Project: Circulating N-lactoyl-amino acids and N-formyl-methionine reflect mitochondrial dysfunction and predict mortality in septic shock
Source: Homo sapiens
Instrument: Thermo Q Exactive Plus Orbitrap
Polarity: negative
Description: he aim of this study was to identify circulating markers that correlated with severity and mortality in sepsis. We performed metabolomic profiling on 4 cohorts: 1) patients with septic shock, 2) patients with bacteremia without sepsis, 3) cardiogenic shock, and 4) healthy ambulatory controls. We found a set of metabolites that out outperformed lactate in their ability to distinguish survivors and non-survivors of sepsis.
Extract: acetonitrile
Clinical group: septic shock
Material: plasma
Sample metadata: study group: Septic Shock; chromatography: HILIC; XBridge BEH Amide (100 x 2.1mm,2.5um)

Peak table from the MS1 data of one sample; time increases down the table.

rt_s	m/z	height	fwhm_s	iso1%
321	337.095	1.2e5	6	-
321	106.059	1.1e5	19	-
321	90.010	7.0e4	27	-
321	122.025	6.8e4	9	-
322	379.146	6.4e5	4	-
322	372.130	5.8e5	4	-
322	365.140	3.4e5	5	-
322	330.113	3.3e5	4	-
322	88.041	3.2e5	6	-
322	359.099	3.0e5	5	-
322	264.998	2.4e5	8	-
322	204.977	1.5e5	4	-
322	340.580	1.4e5	5	-
322	95.025	1.1e5	32	-
322	283.264	8.7e4	11	-
323	157.062	2.0e5	5	-
323	143.107	6.8e4	15	-
324	247.023	3.6e5	5	-
324	272.098	1.7e5	5	-
324	141.067	1.1e5	5	-
324	146.082	7.4e4	5	-
324	110.025	4.6e4	6	-
325	343.074	6.7e5	6	-
325	277.033	3.5e5	9	-
325	181.072	2.9e5	6	-
325	435.031	2.8e5	6	-
325	233.007	2.4e5	7	-
325	441.052	1.9e5	5	-
325	283.053	1.7e5	6	-
325	338.058	1.7e5	6	-
325	238.093	1.6e5	19	-
325	172.001	1.4e5	5	-
325	267.091	1.1e5	15	-
325	183.060	6.6e4	9	-
327	157.056	8.3e5	5	-
327	490.857	6.6e5	15	-
327	187.001	3.8e5	13	-
327	157.012	3.4e5	9	-
327	190.011	3.3e5	10	-
327	168.991	2.1e5	7	-
327	492.855	2.1e5	15	-
327	217.012	2.0e5	6	-
327	644.801	7.8e4	16	-
327	546.824	7.5e4	5	-
327	141.955	6.1e4	15	-
328	336.971	5.9e5	10	11
328	238.994	4.7e5	10	-
328	434.948	4.1e5	10	-
328	604.866	3.9e5	10	-
328	191.056	3.7e5	6	-
328	394.878	3.2e5	14	-
328	116.978	2.8e5	17	-
328	240.952	2.1e5	10	-
328	650.852	1.6e5	10	-
328	650.876	1.3e5	5	-
328	435.905	1.0e5	6	-
328	510.884	8.8e4	9	-
328	113.001	6.5e4	5	-
328	129.092	5.8e4	6	-
329	335.930	1.0e6	10	-
329	686.811	9.6e5	9	18
329	588.834	8.3e5	12	18
329	744.853	7.6e5	7	17
329	784.788	6.4e5	7	-
329	454.919	5.3e5	7	12
329	356.940	4.9e5	8	-
329	338.929	4.7e5	9	-
329	433.907	4.6e5	8	-
329	354.925	4.2e5	12	-
329	132.947	3.8e5	12	-
329	786.790	3.4e5	7	-
329	552.896	3.3e5	7	-
329	237.953	3.2e5	9	-
329	882.766	2.6e5	7	-
329	842.830	2.5e5	7	-
329	436.906	2.5e5	9	-
329	532.925	2.1e5	6	-
329	143.970	1.9e5	12	-
329	531.884	1.8e5	10	-
329	606.864	1.6e5	12	-
329	412.908	1.6e5	10	-
329	258.964	1.6e5	9	-
329	844.828	1.5e5	5	-
329	293.919	1.4e5	12	-
329	884.761	1.4e5	9	-
329	748.851	1.3e5	5	-
329	736.797	1.3e5	5	-
329	436.946	1.2e5	5	-
329	314.931	1.1e5	13	-
329	340.927	1.0e5	10	-
329	71.878	9.3e4	5	-
329	629.861	8.4e4	6	-
329	328.901	8.1e4	8	-
329	394.896	7.5e4	10	-
329	113.036	6.7e4	26	-
329	489.873	6.7e4	8	-
329	533.882	5.8e4	7	-
330	452.902	8.1e5	12	18
330	108.013	5.9e5	5	-
330	205.989	5.6e5	5	-
330	550.878	4.9e5	10	15
330	648.854	3.1e5	12	-
330	337.928	2.1e5	10	-
330	290.088	1.5e5	5	-
330	134.944	1.3e5	13	-
330	171.006	1.3e5	13	-
330	690.810	8.6e4	10	-
331	582.935	5.3e5	5	-
331	97.977	5.2e5	9	-
331	156.923	4.8e5	10	-
331	156.969	4.6e5	8	-
331	678.912	4.4e5	5	-
331	256.947	3.9e5	15	-
331	187.109	3.3e5	6	-
331	160.993	3.1e5	12	-
331	160.968	3.0e5	16	-
331	383.969	2.2e5	5	-
331	238.026	1.4e5	5	-
331	155.923	1.1e5	12	-
331	391.897	1.1e5	9	-
331	139.000	1.1e5	15	-
331	122.960	1.0e5	13	-
331	199.038	1.0e5	13	-
331	423.982	9.3e4	6	-
331	113.001	8.4e4	8	-
331	258.945	7.5e4	15	-
331	143.071	7.2e4	20	-
331	296.919	6.1e4	12	-
332	514.995	1.0e6	5	-
332	319.041	9.4e5	3	-
332	342.971	9.1e5	5	-
332	172.012	8.6e5	6	-
332	381.972	8.2e5	5	-
332	215.044	7.2e5	5	-
332	220.052	6.6e5	3	-
332	440.948	5.7e5	6	-
332	479.949	5.3e5	5	-
332	191.007	5.1e5	6	-
332	170.033	4.7e5	5	-
332	283.995	4.7e5	5	-
332	612.973	4.0e5	5	-
332	147.017	3.9e5	6	-
332	93.055	3.7e5	6	-
332	326.940	3.2e5	6	-
332	244.994	3.1e5	5	-
332	157.014	3.1e5	12	-
332	424.917	2.8e5	6	-
332	538.925	2.7e5	6	-
332	157.003	2.4e5	14	-
332	156.963	2.3e5	15	-
332	718.848	2.2e5	6	-
332	190.025	2.1e5	6	-
332	316.031	2.1e5	3	-
332	522.894	1.9e5	5	-
332	484.938	1.8e5	6	-
332	442.946	1.8e5	5	-
332	339.961	1.7e5	5	-
332	169.002	1.6e5	5	-
332	582.914	1.4e5	5	-
332	375.008	1.4e5	3	-
332	326.005	1.2e5	5	-
332	481.946	1.1e5	5	-
332	288.984	1.1e5	7	-
332	369.007	9.6e4	5	-
332	219.052	9.2e4	6	-
332	720.845	8.7e4	6	-
332	119.045	7.2e4	6	-
333	101.061	8.9e5	7	-
333	423.994	7.8e5	6	-
333	257.066	7.3e5	5	-
333	175.012	5.0e5	6	-
333	205.090	3.6e5	5	-
333	92.048	3.4e5	6	-
333	222.048	2.0e5	6	-
333	219.038	1.8e5	6	-
333	213.039	1.7e5	6	-
333	265.043	1.3e5	9	-
333	393.884	1.2e5	13	-
333	89.038	9.7e4	5	-
333	187.997	9.4e4	6	-
333	386.961	8.5e4	5	-
333	356.923	7.9e4	14	-
335	326.016	1.0e6	6	-
335	277.134	8.2e5	8	-
335	263.095	8.1e5	5	-
335	168.018	7.7e5	5	-
335	310.126	5.7e5	5	-
335	265.995	3.9e5	5	-
335	363.973	3.3e5	5	-
335	358.053	3.3e5	5	-
335	268.104	2.6e5	8	-
335	266.055	2.5e5	6	-
335	230.019	2.4e5	5	-
335	329.035	2.0e5	5	-
335	211.024	2.0e5	5	-
335	365.135	1.9e5	5	-
335	214.023	1.6e5	5	-
335	461.950	1.3e5	5	-
335	197.105	1.2e5	9	-
335	274.124	1.2e5	7	-
335	276.131	1.1e5	6	-
335	154.062	9.5e4	8	-
335	97.965	7.6e4	17	-
335	124.040	6.4e4	25	-
336	115.051	6.6e5	5	-
336	179.038	6.2e5	7	-
336	205.083	4.3e5	5	-
336	311.099	4.0e5	5	-
336	296.901	3.6e5	16	-
336	371.119	2.6e5	7	-
336	316.146	2.4e5	3	-
336	221.031	2.3e5	5	-
336	211.075	2.2e5	10	-
336	265.075	1.5e5	6	-
336	229.085	1.4e5	10	-
336	159.973	1.1e5	16	-
336	297.141	1.0e5	5	-
336	215.015	9.0e4	6	-
337	168.078	6.1e5	9	-
337	350.870	2.0e5	8	-
337	296.882	1.3e5	9	-
337	157.062	9.2e4	6	-
337	143.108	6.5e4	6	-
338	116.960	5.0e5	6	-
338	191.056	3.8e5	7	-
338	252.893	3.6e5	8	-
338	160.949	3.1e5	7	-
338	196.926	2.1e5	8	-
338	248.065	1.9e5	5	-
338	95.986	1.7e5	7	-
338	147.030	1.7e5	6	-
338	394.859	1.0e5	17	-
338	254.891	9.8e4	6	-
338	448.847	9.7e4	10	-
338	492.837	6.7e4	17	-
338	546.823	4.8e4	7	-
338	103.022	4.2e4	5	-
338	166.062	3.9e4	6	-
339	117.019	1.1e6	5	-
339	101.061	9.7e5	43	-
339	73.030	8.1e5	8	-
339	199.001	5.5e5	5	-
339	327.153	5.1e5	5	-
339	212.160	4.8e5	5	-
339	318.096	3.4e5	5	-
339	105.019	3.1e5	5	-
339	203.104	2.5e5	5	-
339	552.177	2.2e5	6	30
339	129.019	1.9e5	6	-
339	253.590	1.9e5	6	-
339	103.004	1.5e5	5	-
339	72.970	1.3e5	6	-
339	150.023	8.8e4	6	-
339	106.059	7.3e4	5	-
339	132.030	7.3e4	6	-
339	132.020	4.7e4	6	-
339	77.016	4.6e4	5	-
339	590.813	4.5e4	6	-
340	216.028	1.0e6	6	-
340	74.025	9.1e5	5	-
340	72.009	6.8e5	5	-
340	91.030	2.4e5	10	-
340	221.067	1.5e5	5	-
340	293.176	5.7e4	7	-
340	137.035	4.7e4	6	-
340	126.031	3.4e4	5	-
342	101.025	9.9e5	5	-
342	196.983	7.9e5	3	-
343	442.993	9.0e5	7	-
343	255.057	5.6e5	6	-
343	170.044	4.8e5	7	-
343	508.965	4.7e5	8	-
343	426.962	3.6e5	5	-
344	731.013	1.1e6	7	-
344	282.057	9.7e5	6	-
344	590.968	6.1e5	5	-
344	419.063	5.0e5	3	-
344	672.971	4.9e5	8	-
344	141.039	4.6e5	8	-
344	524.996	4.4e5	9	-
344	291.058	4.2e5	5	-
344	212.065	3.2e5	6	-
344	118.970	2.3e5	33	-
345	141.004	1.0e6	21	-
345	141.000	8.0e5	9	-
345	386.993	3.4e5	10	-
345	142.026	3.4e5	9	-
345	836.976	2.6e5	6	-
345	174.037	2.4e5	8	-
345	222.984	1.7e5	8	-
346	650.053	1.0e6	5	-
346	141.006	9.6e5	14	-
346	484.040	9.6e5	5	-
346	223.011	9.3e5	34	-
346	238.031	7.0e5	7	-
346	566.044	6.0e5	7	-
346	534.017	5.7e5	15	-
346	648.047	4.5e5	5	-
346	222.909	3.9e5	36	-
346	223.006	3.8e5	7	-
346	305.052	3.5e5	10	-
346	198.027	3.1e5	5	-
346	171.028	2.5e5	29	-
346	223.129	2.3e5	9	-
346	280.031	2.3e5	5	-
346	741.005	2.3e5	8	-
346	387.279	2.0e5	7	-
346	117.259	1.5e5	32	-
347	452.014	9.7e5	22	-
347	140.996	9.6e5	20	-
347	717.044	7.8e5	20	-
347	732.057	7.1e5	6	-
347	768.021	6.8e5	9	-
347	79.451	4.4e5	10	-
347	850.024	4.3e5	9	-
347	140.108	4.0e5	7	-
347	387.060	3.9e5	13	-
347	619.020	3.3e5	15	-
347	554.040	3.1e5	11	-
347	469.002	2.9e5	18	-
347	727.521	2.4e5	8	-
347	207.008	1.9e5	17	-
347	701.023	1.9e5	13	-
349	862.004	5.1e5	9	-
349	809.023	4.9e5	13	-
349	97.027	3.9e5	22	-
349	305.200	3.9e5	17	-
349	920.046	2.8e5	7	-
349	944.006	2.6e5	13	-
349	821.503	2.4e5	16	-
349	73.002	1.9e5	8	-
350	116.972	6.8e5	36	-
350	223.038	2.6e5	11	-
350	386.771	2.4e5	13	-
350	429.024	2.2e5	9	-
350	305.205	1.8e5	9	-
350	647.972	1.3e5	7	-
351	223.029	7.9e5	34	-
351	127.997	6.7e5	32	-
351	305.047	6.4e5	28	-
351	277.054	6.2e5	7	-
351	223.035	4.7e5	34	-
351	359.057	4.1e5	6	-
351	873.985	4.0e5	6	-
351	616.020	3.3e5	31	-
351	781.003	3.2e5	8	-
351	645.017	3.1e5	6	-
351	973.028	2.4e5	9	-
351	71.014	2.2e5	22	-
351	698.024	1.9e5	9	-
351	82.114	1.6e5	31	-
352	89.025	1.1e6	6	-
352	669.122	1.1e6	5	-
352	647.140	9.9e5	5	22
352	141.041	9.9e5	18	-
352	683.226	6.6e5	5	-
352	751.125	5.1e5	5	-
352	121.044	4.6e5	3	-
352	686.018	4.5e5	14	-
352	387.114	4.4e5	6	-
352	263.005	2.3e5	9	-
352	280.979	1.9e5	20	-
353	727.019	4.6e5	14	-
353	155.033	3.5e5	37	-
353	117.019	3.1e5	5	-
353	108.007	2.7e5	13	-
354	141.028	9.6e5	30	-
354	719.084	6.9e5	6	-
354	128.035	5.2e5	6	-
354	494.995	1.8e5	10	-
355	249.047	1.0e6	6	-
355	413.053	7.9e5	5	-
355	331.051	7.5e5	6	-
355	495.056	6.8e5	5	-
355	210.050	6.8e5	5	-
355	141.934	6.7e5	16	-
355	801.087	5.3e5	5	-
355	577.060	3.8e5	5	-
355	661.042	3.6e5	5	-
355	79.451	3.0e5	10	-
355	879.547	3.0e5	11	-
355	371.015	2.7e5	31	-
357	387.006	4.5e5	8	-
357	387.279	2.0e5	7	-
358	258.047	2.4e5	6	-
358	73.002	1.5e5	20	-
359	350.045	4.1e5	6	-
359	268.042	3.3e5	6	-
360	131.046	1.0e6	8	-
360	141.029	9.4e5	10	-
360	89.025	8.6e5	17	-
360	104.036	8.5e5	7	-
360	517.061	7.5e5	7	-
360	599.064	4.8e5	6	-
360	211.030	3.3e5	6	-
360	295.052	3.3e5	9	-
360	172.033	3.1e5	5	-
360	681.067	2.9e5	6	-
360	432.048	2.8e5	6	-
360	188.045	2.6e5	6	-
